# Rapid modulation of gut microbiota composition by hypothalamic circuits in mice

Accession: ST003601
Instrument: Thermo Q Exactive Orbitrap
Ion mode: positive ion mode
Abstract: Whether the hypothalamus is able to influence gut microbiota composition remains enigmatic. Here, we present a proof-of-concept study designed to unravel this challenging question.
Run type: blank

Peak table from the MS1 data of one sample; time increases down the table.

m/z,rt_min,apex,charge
83.040,18.30,1.4e5,-
126.091,18.30,3.7e4,-
75.057,18.30,2.7e4,-
476.306,18.30,2.6e4,-
502.498,18.30,2.6e4,-
192.102,18.30,2.3e4,-
85.084,18.30,1.8e4,-
90.094,18.35,3.3e4,-
129.105,18.35,2.6e4,-
133.061,18.35,2.5e4,-
65.013,18.35,2.4e4,-
206.154,18.35,2.3e4,-
121.084,18.35,1.7e4,-
84.057,18.41,3.9e5,-
168.123,18.41,1.4e5,-
195.993,18.41,3.8e4,-
362.899,18.41,3.3e4,-
140.107,18.41,2.9e4,-
205.097,18.41,2.5e4,-
240.096,18.41,2.2e4,-
233.971,18.41,2.0e4,-
441.340,18.41,1.8e4,-
94.053,18.46,3.3e5,-
83.080,18.46,1.5e5,-
208.918,18.46,1.5e5,-
241.002,18.46,1.0e5,-
213.983,18.46,9.9e4,-
372.310,18.46,6.0e4,-
108.057,18.46,5.7e4,-
195.005,18.46,3.4e4,-
204.087,18.46,2.4e4,-
165.112,18.46,2.3e4,-
244.190,18.46,1.7e4,-
72.081,18.51,2.4e5,-
61.040,18.51,1.8e5,-
94.126,18.51,2.2e4,-
134.966,18.57,2.4e4,-
62.060,18.62,2.7e5,-
172.097,18.62,2.3e4,-
142.061,18.62,2.2e4,-
183.010,18.62,2.1e4,-
139.095,18.68,2.7e4,-
112.039,18.68,2.6e4,-
183.113,18.68,2.2e4,-
129.105,18.68,2.1e4,-
145.108,18.68,2.1e4,-
126.103,18.68,1.9e4,-
132.987,18.78,2.2e4,-
84.057,18.84,3.5e5,-
157.170,18.84,2.1e4,-
170.129,18.84,2.0e4,-
85.076,18.84,1.9e4,-
251.990,18.89,1.6e4,-
96.057,18.95,2.8e4,-
84.057,19.00,3.9e5,-
142.948,19.00,7.4e4,-
164.107,19.00,3.3e4,-
156.102,19.00,3.1e4,-
182.139,19.00,2.7e4,-
232.912,19.00,2.5e4,-
388.341,19.00,2.2e4,-
233.913,19.00,2.1e4,-
159.124,19.00,1.8e4,-
195.149,19.00,1.7e4,-
201.976,19.05,6.6e4,-
201.991,19.05,5.8e4,-
136.076,19.05,4.6e4,-
218.981,19.05,3.0e4,-
211.952,19.05,1.8e4,-
225.881,19.05,1.5e4,-
72.081,19.11,2.5e5,-
89.115,19.11,1.6e4,-
243.002,19.16,3.5e4,-
635.543,19.16,2.0e4,-
189.102,19.16,1.8e4,-
154.123,19.16,1.6e4,-
83.081,19.21,1.2e5,-
114.070,19.21,7.8e4,-
114.099,19.21,3.4e4,-
186.087,19.21,2.0e4,-
200.103,19.21,2.0e4,-
196.004,19.21,1.9e4,-
145.097,19.21,1.8e4,-
172.956,19.27,8.4e4,-
203.971,19.27,3.0e4,-
128.143,19.27,2.4e4,-
152.118,19.27,2.1e4,-
224.892,19.27,2.1e4,-
122.071,19.27,1.8e4,-
240.096,19.27,1.8e4,-
216.922,19.27,1.8e4,-
204.087,19.27,1.6e4,-
192.138,19.27,1.4e4,-
190.979,19.32,4.0e4,-
231.170,19.32,3.1e4,-
90.094,19.32,3.0e4,-
170.117,19.32,2.9e4,-
192.976,19.32,2.7e4,-
227.139,19.32,2.5e4,-
180.138,19.32,2.2e4,-
